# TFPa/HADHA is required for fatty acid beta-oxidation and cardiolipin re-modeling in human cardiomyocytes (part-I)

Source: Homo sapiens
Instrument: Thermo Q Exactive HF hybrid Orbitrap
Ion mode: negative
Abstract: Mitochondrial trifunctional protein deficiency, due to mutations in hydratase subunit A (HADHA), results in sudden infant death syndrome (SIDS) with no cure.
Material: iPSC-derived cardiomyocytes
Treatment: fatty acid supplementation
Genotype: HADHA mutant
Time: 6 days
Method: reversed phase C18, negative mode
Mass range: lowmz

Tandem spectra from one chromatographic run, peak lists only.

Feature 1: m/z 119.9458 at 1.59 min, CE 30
strong (>30%): 84.5091 90.7908 92.3068 74.8805 102.2475

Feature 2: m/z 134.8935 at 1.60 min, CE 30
strong (>30%): 134.8936
weak (<5%): 80.3698 118.3660 122.4150

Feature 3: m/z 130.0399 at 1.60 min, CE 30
strong (>30%): 130.0397
medium (5-30%): 89.0129 76.6336

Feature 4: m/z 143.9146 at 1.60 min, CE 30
strong (>30%): 99.9245
medium (5-30%): 143.9141

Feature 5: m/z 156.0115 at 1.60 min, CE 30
strong (>30%): 156.0115 92.0493
weak (<5%): 129.0449 79.9799 102.0082 98.0237 90.0468

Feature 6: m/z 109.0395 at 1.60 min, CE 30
strong (>30%): 109.0397
medium (5-30%): 82.0287

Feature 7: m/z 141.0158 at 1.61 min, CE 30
strong (>30%): 141.0197 103.0219 132.6225 72.6869

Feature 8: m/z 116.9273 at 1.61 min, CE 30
strong (>30%): 116.9273
medium (5-30%): 99.9246
weak (<5%): 90.0083

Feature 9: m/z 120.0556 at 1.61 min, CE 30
strong (>30%): 120.0555
medium (5-30%): 71.3859

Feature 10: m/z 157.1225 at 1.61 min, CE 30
strong (>30%): 157.1225 113.9251
medium (5-30%): 98.9381 130.0398
weak (<5%): 89.0136 91.0287 114.9328 74.9607 93.0525 109.8959

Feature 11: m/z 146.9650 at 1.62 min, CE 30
strong (>30%): 92.2784 75.1882 72.1734

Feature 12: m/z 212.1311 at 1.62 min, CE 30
strong (>30%): 148.1122 146.0965 141.0004
medium (5-30%): 92.0494 136.0425 156.0114 134.0271

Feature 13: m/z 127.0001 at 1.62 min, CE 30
strong (>30%): 79.8618 75.1271

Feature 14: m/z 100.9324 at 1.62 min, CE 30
strong (>30%): 100.9323
weak (<5%): 83.5293

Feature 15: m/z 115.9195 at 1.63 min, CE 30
strong (>30%): 115.9195 89.0133
medium (5-30%): 99.9248

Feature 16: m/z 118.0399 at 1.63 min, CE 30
strong (>30%): 118.0401 91.0290 100.9247
medium (5-30%): 95.0889

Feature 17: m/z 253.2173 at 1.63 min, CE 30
strong (>30%): 253.2173

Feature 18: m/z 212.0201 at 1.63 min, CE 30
strong (>30%): 148.1122 146.0966 141.0004
medium (5-30%): 92.0493 136.0426 156.0115 134.0270

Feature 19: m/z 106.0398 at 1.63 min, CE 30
strong (>30%): 106.0399
weak (<5%): 92.5405

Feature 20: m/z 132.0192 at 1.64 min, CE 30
strong (>30%): 77.0133 91.0292 124.1445
medium (5-30%): 127.9502 101.0624

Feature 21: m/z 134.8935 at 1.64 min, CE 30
strong (>30%): 134.8936
weak (<5%): 122.7909 82.8147 128.5525

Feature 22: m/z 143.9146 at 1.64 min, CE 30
strong (>30%): 99.9246
medium (5-30%): 143.9146

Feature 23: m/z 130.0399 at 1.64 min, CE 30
strong (>30%): 130.0399
medium (5-30%): 89.0131

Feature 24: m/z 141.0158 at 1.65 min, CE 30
strong (>30%): 141.0194
medium (5-30%): 70.6196 91.7091

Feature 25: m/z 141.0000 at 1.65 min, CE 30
strong (>30%): 114.0089 76.7670 108.8407 129.1931

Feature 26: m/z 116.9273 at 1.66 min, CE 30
strong (>30%): 116.9271
medium (5-30%): 99.9246 90.0085
weak (<5%): 76.0695 72.9951

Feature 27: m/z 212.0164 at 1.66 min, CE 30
strong (>30%): 148.1122 146.0965
medium (5-30%): 141.0004 92.0494 136.0426 156.0118 134.0269

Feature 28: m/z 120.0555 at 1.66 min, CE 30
strong (>30%): 120.0557
medium (5-30%): 73.1244
weak (<5%): 79.5508

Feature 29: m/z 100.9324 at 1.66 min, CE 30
strong (>30%): 100.9323
weak (<5%): 82.4702 74.3147

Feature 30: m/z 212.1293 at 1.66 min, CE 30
strong (>30%): 148.1122 146.0965
medium (5-30%): 141.0004 92.0493 136.0426 156.0116 134.0270

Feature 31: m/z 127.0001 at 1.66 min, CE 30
strong (>30%): 100.3848

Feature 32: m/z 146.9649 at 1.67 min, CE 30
strong (>30%): 70.2226 80.4901 133.5914 75.7402

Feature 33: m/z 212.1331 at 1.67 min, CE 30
strong (>30%): 148.1122 146.0964 92.0493 141.0004
medium (5-30%): 136.0428 156.0116 134.0267

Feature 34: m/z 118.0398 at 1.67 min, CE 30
strong (>30%): 118.0401 91.0290
medium (5-30%): 100.9247 85.8701

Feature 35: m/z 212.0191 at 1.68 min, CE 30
strong (>30%): 148.1122 146.0966 141.0005
medium (5-30%): 92.0494 156.0116 136.0426 212.0153

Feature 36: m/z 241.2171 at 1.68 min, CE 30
strong (>30%): 241.2173
weak (<5%): 220.7215 177.8050

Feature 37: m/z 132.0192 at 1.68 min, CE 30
strong (>30%): 77.0133 91.0289
medium (5-30%): 118.0890

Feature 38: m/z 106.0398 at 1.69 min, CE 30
strong (>30%): 106.0399
weak (<5%): 101.2808

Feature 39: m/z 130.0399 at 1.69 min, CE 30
strong (>30%): 130.0399 89.0132
medium (5-30%): 72.2214 91.7960 98.7633

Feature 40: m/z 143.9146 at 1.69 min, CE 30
strong (>30%): 99.9246
medium (5-30%): 143.9144
weak (<5%): 82.0217

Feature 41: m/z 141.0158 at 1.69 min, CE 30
strong (>30%): 141.0196
medium (5-30%): 82.2862 88.2118

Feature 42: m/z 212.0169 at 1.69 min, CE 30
strong (>30%): 148.1122 146.0965 141.0005 92.0494
medium (5-30%): 136.0427 156.0115 212.0132 134.0271

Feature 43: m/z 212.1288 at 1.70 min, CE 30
strong (>30%): 148.1122 146.0965
medium (5-30%): 92.0494 141.0005 156.0116 136.0427

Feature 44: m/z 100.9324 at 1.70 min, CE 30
strong (>30%): 100.9324
weak (<5%): 95.1875 89.8069

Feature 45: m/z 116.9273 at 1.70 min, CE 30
strong (>30%): 116.9272
medium (5-30%): 99.9246
weak (<5%): 90.0083 95.8986

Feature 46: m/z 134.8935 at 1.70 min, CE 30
strong (>30%): 134.8936
weak (<5%): 93.2276 102.1158 132.2943

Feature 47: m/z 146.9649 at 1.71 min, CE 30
strong (>30%): 89.2060 85.8361 108.9657 101.5054 77.4378

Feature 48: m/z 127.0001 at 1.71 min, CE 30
strong (>30%): 103.0514 109.0026

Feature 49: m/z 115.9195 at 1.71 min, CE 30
strong (>30%): 89.0132 115.9197
medium (5-30%): 74.4072 72.6761

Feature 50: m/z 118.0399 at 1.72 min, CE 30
strong (>30%): 118.0401 100.9245 91.0290

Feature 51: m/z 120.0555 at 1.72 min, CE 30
strong (>30%): 120.0556
weak (<5%): 109.1894 83.4050
